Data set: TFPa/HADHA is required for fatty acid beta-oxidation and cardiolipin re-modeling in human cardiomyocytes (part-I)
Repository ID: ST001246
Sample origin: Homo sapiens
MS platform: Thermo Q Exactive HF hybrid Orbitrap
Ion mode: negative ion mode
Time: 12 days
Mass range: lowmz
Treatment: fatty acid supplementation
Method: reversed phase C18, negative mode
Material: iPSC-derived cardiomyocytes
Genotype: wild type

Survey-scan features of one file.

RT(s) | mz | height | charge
584 | 212.127 | 4.1e5 | -
584 | 122.035 | 1.9e5 | -
584 | 508.350 | 1.6e5 | -
584 | 806.627 | 1.5e5 | -
584 | 483.328 | 1.4e5 | -
584 | 878.667 | 1.3e5 | -
584 | 171.066 | 1.2e5 | -
586 | 212.049 | 1.1e5 | -
586 | 158.938 | 1.9e5 | -
586 | 329.191 | 1.7e5 | -
586 | 395.266 | 1.4e5 | -
587 | 137.026 | 1.1e5 | -
587 | 216.933 | 1.1e5 | -
588 | 114.935 | 2.4e5 | -
588 | 212.015 | 5.6e5 | -
588 | 330.964 | 1.2e5 | -
589 | 212.927 | 2.5e5 | -
589 | 211.228 | 2.5e5 | -
589 | 208.353 | 1.6e5 | -
589 | 215.900 | 1.3e5 | -
590 | 291.044 | 1.7e5 | -
590 | 119.946 | 4.9e5 | -
590 | 178.942 | 1.3e5 | -
591 | 157.970 | 1.6e5 | -
591 | 116.927 | 8.6e5 | -
591 | 129.975 | 2.3e5 | -
591 | 891.680 | 2.2e5 | 1
591 | 121.943 | 1.8e5 | -
591 | 158.938 | 1.7e5 | -
591 | 805.625 | 1.7e5 | -
591 | 121.028 | 1.7e5 | -
591 | 777.593 | 1.5e5 | -
591 | 933.728 | 1.5e5 | -
591 | 160.979 | 1.4e5 | -
591 | 303.233 | 1.3e5 | -
591 | 369.159 | 1.3e5 | -
591 | 939.724 | 1.2e5 | -
592 | 305.023 | 1.3e5 | -
592 | 473.282 | 1.2e5 | -
592 | 102.931 | 2.6e5 | -
592 | 140.985 | 1.3e5 | -
592 | 333.155 | 1.2e5 | -
592 | 137.026 | 1.2e5 | -
593 | 212.055 | 2.7e5 | -
593 | 215.896 | 1.5e5 | -
593 | 212.019 | 7.8e5 | -
594 | 212.129 | 7.7e5 | -
594 | 129.975 | 2.2e5 | -
594 | 341.128 | 1.3e5 | -
595 | 115.920 | 1.0e6 | -
595 | 114.935 | 2.3e5 | -
597 | 212.926 | 2.0e5 | -
597 | 211.229 | 1.8e5 | -
597 | 137.035 | 1.2e5 | -
597 | 139.006 | 5.6e5 | -
597 | 212.093 | 2.7e5 | -
598 | 605.447 | 1.2e5 | -
598 | 116.933 | 1.2e5 | -
598 | 820.643 | 2.7e5 | -
598 | 577.415 | 2.5e5 | 1
598 | 142.040 | 1.8e5 | -
598 | 933.727 | 1.7e5 | -
598 | 777.594 | 1.7e5 | 1
598 | 157.970 | 1.7e5 | -
598 | 445.354 | 1.5e5 | -
598 | 345.137 | 1.5e5 | -
598 | 140.985 | 1.4e5 | -
598 | 199.170 | 1.3e5 | -
599 | 144.056 | 2.7e5 | -
600 | 450.315 | 4.5e5 | -
600 | 934.730 | 1.5e5 | -
600 | 282.252 | 1.4e5 | -
600 | 212.051 | 1.2e5 | -
601 | 212.056 | 2.3e5 | -
601 | 122.035 | 1.9e5 | -
601 | 465.326 | 1.8e5 | -
601 | 117.928 | 1.3e5 | -
601 | 226.963 | 1.2e5 | -
602 | 156.980 | 5.5e5 | -
602 | 269.212 | 1.3e5 | -
602 | 141.052 | 2.8e5 | -
602 | 211.225 | 1.8e5 | -
604 | 115.075 | 1.4e5 | -
604 | 365.268 | 1.4e5 | -
604 | 329.191 | 1.5e5 | -
605 | 212.016 | 7.4e5 | -
605 | 160.979 | 1.3e5 | -
605 | 508.376 | 1.2e5 | -
605 | 212.052 | 1.4e5 | -
606 | 133.040 | 1.3e5 | -
606 | 273.979 | 1.3e5 | -
606 | 102.956 | 2.0e5 | -
606 | 481.331 | 1.3e5 | -
607 | 316.985 | 1.1e5 | -
608 | 116.927 | 8.2e5 | -
608 | 877.665 | 1.6e5 | 1
608 | 139.006 | 5.9e5 | -
608 | 141.052 | 3.3e5 | -
608 | 116.920 | 2.2e5 | -
608 | 391.259 | 1.2e5 | -
609 | 107.024 | 1.7e5 | -
609 | 208.351 | 1.5e5 | -
609 | 215.899 | 1.4e5 | -
609 | 294.180 | 1.5e5 | -
610 | 269.213 | 1.7e5 | -
610 | 212.100 | 1.5e5 | -
611 | 201.025 | 5.4e5 | -
611 | 114.935 | 2.2e5 | -
611 | 212.052 | 1.2e5 | -
611 | 759.619 | 1.2e5 | -
611 | 451.311 | 1.2e5 | -
612 | 102.931 | 2.5e5 | -
612 | 391.259 | 1.6e5 | -
612 | 212.048 | 1.3e5 | -
612 | 578.417 | 1.3e5 | -
612 | 533.407 | 1.2e5 | -
612 | 243.953 | 7.8e5 | -
612 | 619.462 | 3.2e5 | -
612 | 405.304 | 3.2e5 | -
612 | 493.360 | 1.7e5 | -
613 | 140.985 | 1.6e5 | -
613 | 403.307 | 1.4e5 | -
613 | 277.028 | 1.7e5 | -
614 | 507.375 | 5.0e5 | -
614 | 187.009 | 2.9e5 | -
614 | 211.228 | 2.2e5 | -
614 | 705.554 | 1.8e5 | -
614 | 942.742 | 1.1e5 | 1
614 | 321.155 | 1.1e5 | -
614 | 212.926 | 2.2e5 | -
614 | 311.296 | 1.5e5 | -
614 | 303.233 | 1.4e5 | -
614 | 831.660 | 1.4e5 | 1
615 | 111.019 | 1.4e5 | -
615 | 145.051 | 1.3e5 | -
616 | 181.009 | 1.4e5 | -
616 | 203.023 | 1.3e5 | -
616 | 212.097 | 1.3e5 | -
616 | 941.739 | 1.2e5 | -
618 | 212.130 | 8.3e5 | -
618 | 141.052 | 3.9e5 | -
618 | 143.990 | 3.4e5 | -
618 | 121.943 | 2.7e5 | -
618 | 231.052 | 1.3e5 | -
619 | 114.935 | 2.5e5 | -
619 | 157.970 | 1.9e5 | -
619 | 199.170 | 1.4e5 | -
619 | 620.465 | 1.6e5 | -
619 | 212.056 | 2.6e5 | -
619 | 391.319 | 2.2e5 | -
619 | 113.060 | 2.2e5 | -
619 | 394.289 | 2.1e5 | -
619 | 337.236 | 1.7e5 | -
619 | 321.155 | 1.4e5 | -
619 | 380.273 | 1.2e5 | -
620 | 212.018 | 8.3e5 | -
620 | 215.897 | 1.7e5 | -
620 | 208.354 | 1.4e5 | -
620 | 330.964 | 1.4e5 | -
620 | 323.221 | 1.3e5 | -
620 | 143.020 | 1.5e5 | -
620 | 178.061 | 1.3e5 | -
620 | 891.724 | 1.3e5 | 1
621 | 141.052 | 4.1e5 | -
621 | 383.175 | 2.6e5 | -
621 | 166.983 | 1.4e5 | -
621 | 248.960 | 1.2e5 | -
621 | 211.228 | 1.9e5 | -
621 | 212.926 | 1.7e5 | -
621 | 172.993 | 1.5e5 | -
622 | 156.056 | 1.5e5 | -
622 | 185.046 | 1.4e5 | -
622 | 119.946 | 6.9e5 | -
622 | 139.006 | 6.3e5 | -
622 | 121.040 | 1.9e5 | -
622 | 777.594 | 1.7e5 | -
622 | 403.307 | 1.6e5 | -
622 | 159.985 | 1.4e5 | -
622 | 101.980 | 1.3e5 | -
622 | 416.284 | 1.2e5 | -
622 | 180.972 | 1.2e5 | -
622 | 917.739 | 2.4e5 | 1
622 | 144.027 | 2.2e5 | -
623 | 508.376 | 1.7e5 | -
623 | 212.065 | 9.9e5 | -
625 | 212.133 | 7.1e5 | 1
625 | 212.015 | 5.2e5 | -
625 | 102.956 | 2.4e5 | -
625 | 370.244 | 1.6e5 | -
625 | 218.006 | 1.5e5 | -
626 | 934.730 | 2.2e5 | -
626 | 212.097 | 1.7e5 | -
626 | 138.019 | 1.2e5 | -
626 | 212.049 | 1.2e5 | -
627 | 279.233 | 2.0e5 | -
627 | 345.137 | 1.8e5 | -
627 | 389.291 | 1.6e5 | -
627 | 101.933 | 9.3e5 | -
627 | 116.927 | 8.5e5 | -
627 | 185.911 | 1.7e5 | -
627 | 335.051 | 1.3e5 | -
628 | 291.044 | 1.6e5 | -
628 | 369.159 | 1.2e5 | -
629 | 212.021 | 5.5e5 | -
629 | 208.350 | 1.5e5 | -
629 | 877.664 | 1.4e5 | -
629 | 146.024 | 1.4e5 | -
629 | 155.001 | 2.9e5 | -
629 | 117.927 | 1.3e5 | -
629 | 256.959 | 1.1e5 | -
630 | 129.055 | 1.5e5 | -
630 | 192.958 | 1.3e5 | -
630 | 943.753 | 1.5e5 | -
630 | 117.008 | 1.3e5 | -
630 | 352.978 | 1.3e5 | -
630 | 266.963 | 1.3e5 | -
631 | 215.009 | 1.4e5 | -
631 | 140.985 | 1.6e5 | -
632 | 220.020 | 2.0e5 | -
632 | 380.273 | 1.3e5 | -
632 | 329.191 | 1.8e5 | -
632 | 605.447 | 1.4e5 | -
632 | 241.108 | 1.3e5 | -
633 | 577.415 | 3.5e5 | -
633 | 493.360 | 2.3e5 | -
633 | 705.554 | 1.8e5 | -
633 | 212.928 | 1.8e5 | -
633 | 317.161 | 1.8e5 | -
633 | 805.626 | 1.6e5 | 1
633 | 970.773 | 1.4e5 | -
633 | 215.899 | 1.4e5 | -
633 | 969.770 | 1.3e5 | -
633 | 874.708 | 1.2e5 | -
633 | 232.965 | 1.2e5 | -
633 | 211.227 | 1.7e5 | -
633 | 831.660 | 1.4e5 | -
634 | 451.312 | 1.1e5 | -
635 | 212.015 | 6.1e5 | 1
635 | 132.019 | 2.8e5 | -
635 | 212.049 | 1.2e5 | -
635 | 117.045 | 1.2e5 | -
635 | 127.037 | 2.9e5 | -
635 | 166.993 | 1.4e5 | -
637 | 212.131 | 8.2e5 | -
637 | 212.090 | 4.0e5 | -
637 | 212.055 | 2.4e5 | -
637 | 146.024 | 1.5e5 | -
637 | 212.100 | 1.4e5 | -
638 | 185.911 | 1.3e5 | -
639 | 132.019 | 3.2e5 | -
639 | 212.926 | 2.2e5 | -
639 | 101.980 | 1.4e5 | -
639 | 239.059 | 1.3e5 | -
639 | 108.019 | 1.2e5 | -
640 | 211.228 | 2.1e5 | -
640 | 140.985 | 1.5e5 | -
640 | 128.034 | 1.2e5 | -
640 | 777.594 | 1.8e5 | 1
640 | 391.147 | 1.4e5 | -
640 | 464.331 | 1.0e6 | -
640 | 298.130 | 3.7e5 | -
640 | 157.970 | 1.9e5 | -
641 | 139.006 | 6.6e5 | -
641 | 129.055 | 1.6e5 | -
641 | 893.683 | 1.5e5 | -
641 | 197.048 | 1.4e5 | -
641 | 943.754 | 1.4e5 | 1
641 | 231.052 | 1.4e5 | -
641 | 111.019 | 1.3e5 | -
641 | 289.129 | 1.1e5 | -
641 | 188.971 | 6.6e5 | -
641 | 262.976 | 5.9e5 | -
641 | 344.979 | 4.5e5 | -
641 | 819.641 | 3.3e5 | -
641 | 164.046 | 2.9e5 | -
641 | 465.325 | 2.7e5 | 1
641 | 220.960 | 2.7e5 | -
641 | 277.028 | 2.2e5 | -
641 | 245.068 | 2.2e5 | -
641 | 351.252 | 2.1e5 | -
641 | 453.234 | 2.1e5 | -
641 | 365.267 | 1.9e5 | -
641 | 248.960 | 1.9e5 | -
641 | 705.554 | 1.7e5 | 1
641 | 578.417 | 1.5e5 | -
641 | 159.985 | 1.5e5 | -
641 | 391.151 | 1.3e5 | -
641 | 347.171 | 1.2e5 | -
642 | 323.220 | 2.6e5 | -
642 | 337.236 | 2.6e5 | -
642 | 893.738 | 2.3e5 | 1
642 | 255.073 | 2.1e5 | -
642 | 333.156 | 1.7e5 | -
642 | 172.993 | 1.4e5 | -
642 | 259.119 | 1.4e5 | -
642 | 186.039 | 1.4e5 | -
642 | 867.723 | 1.2e5 | 1
642 | 321.155 | 1.2e5 | -
642 | 445.354 | 1.2e5 | -
642 | 123.055 | 1.2e5 | -
642 | 294.180 | 2.0e5 | -
642 | 174.954 | 1.9e5 | -
642 | 341.128 | 1.8e5 | -
642 | 391.430 | 1.4e5 | -
642 | 587.508 | 1.3e5 | -
642 | 300.127 | 1.2e5 | -
642 | 169.086 | 1.2e5 | -
643 | 212.015 | 6.4e5 | -
643 | 313.192 | 1.4e5 | -
643 | 133.040 | 1.4e5 | -
643 | 236.971 | 3.8e5 | -
643 | 317.161 | 1.6e5 | -
643 | 359.154 | 3.2e5 | -
643 | 270.975 | 3.0e5 | -
643 | 383.175 | 2.5e5 | -
643 | 330.964 | 2.2e5 | -
643 | 379.198 | 2.2e5 | -
643 | 212.054 | 2.1e5 | -
643 | 172.957 | 1.8e5 | -
643 | 256.959 | 1.4e5 | -
643 | 465.234 | 1.4e5 | -
643 | 363.202 | 1.2e5 | -
643 | 405.268 | 1.1e5 | -
644 | 116.927 | 9.1e5 | -
644 | 139.006 | 7.9e5 | -
644 | 141.052 | 6.4e5 | -
644 | 129.975 | 4.4e5 | -
644 | 121.943 | 3.8e5 | -
644 | 143.990 | 3.6e5 | -
644 | 919.756 | 3.1e5 | 1
644 | 391.198 | 2.5e5 | -
644 | 437.239 | 2.2e5 | -
644 | 258.252 | 2.2e5 | -
644 | 391.259 | 1.9e5 | -
644 | 117.008 | 1.9e5 | -
644 | 256.083 | 1.7e5 | -
644 | 407.192 | 1.6e5 | -
644 | 241.108 | 1.5e5 | -
644 | 395.192 | 1.5e5 | -
644 | 273.135 | 1.4e5 | -
644 | 111.019 | 1.4e5 | -
644 | 215.092 | 1.4e5 | -
644 | 110.035 | 1.4e5 | -
644 | 375.203 | 1.3e5 | -
644 | 173.081 | 1.3e5 | -
644 | 558.329 | 1.3e5 | 1
644 | 416.284 | 1.2e5 | -
644 | 246.061 | 1.2e5 | -
644 | 212.021 | 5.1e5 | -
644 | 143.070 | 1.4e5 | -
645 | 331.268 | 5.4e5 | 1
645 | 282.252 | 1.6e5 | -
645 | 211.230 | 1.5e5 | -
645 | 243.124 | 1.4e5 | -
645 | 508.376 | 1.3e5 | -
645 | 407.284 | 1.3e5 | -
645 | 166.983 | 1.2e5 | -
645 | 143.107 | 1.1e5 | -
645 | 435.342 | 1.3e5 | -
645 | 287.115 | 1.2e5 | -
646 | 134.046 | 1.8e5 | -
646 | 117.045 | 1.2e5 | -
646 | 212.019 | 8.2e5 | -
646 | 212.128 | 5.6e5 | -
646 | 211.227 | 2.7e5 | -
646 | 212.926 | 2.4e5 | -
646 | 122.035 | 1.8e5 | -
646 | 140.985 | 1.5e5 | -
647 | 215.896 | 1.5e5 | -
647 | 208.354 | 1.2e5 | -
647 | 212.132 | 8.0e5 | -
647 | 345.138 | 1.4e5 | -
648 | 212.015 | 4.7e5 | -
648 | 279.233 | 2.1e5 | -
648 | 151.039 | 1.9e5 | -
648 | 305.023 | 1.7e5 | -
648 | 473.283 | 1.5e5 | -
648 | 223.984 | 1.4e5 | -
648 | 185.081 | 1.3e5 | -
648 | 101.932 | 1.0e6 | -
648 | 891.680 | 3.0e5 | 1
648 | 933.728 | 2.8e5 | 1
648 | 705.554 | 1.6e5 | -
648 | 469.266 | 1.5e5 | -
648 | 185.911 | 1.5e5 | -
648 | 1001.808 | 1.3e5 | -
648 | 334.951 | 1.3e5 | -
649 | 253.217 | 1.5e5 | -
649 | 212.100 | 1.2e5 | -
649 | 215.899 | 1.4e5 | -
650 | 212.059 | 4.1e5 | -
650 | 208.351 | 1.4e5 | -
650 | 218.006 | 1.6e5 | -
652 | 139.006 | 6.4e5 | -
652 | 291.044 | 2.0e5 | -
652 | 208.354 | 1.5e5 | -
652 | 215.896 | 1.4e5 | -
653 | 212.927 | 2.0e5 | -
654 | 216.934 | 1.6e5 | -
654 | 160.979 | 1.3e5 | -
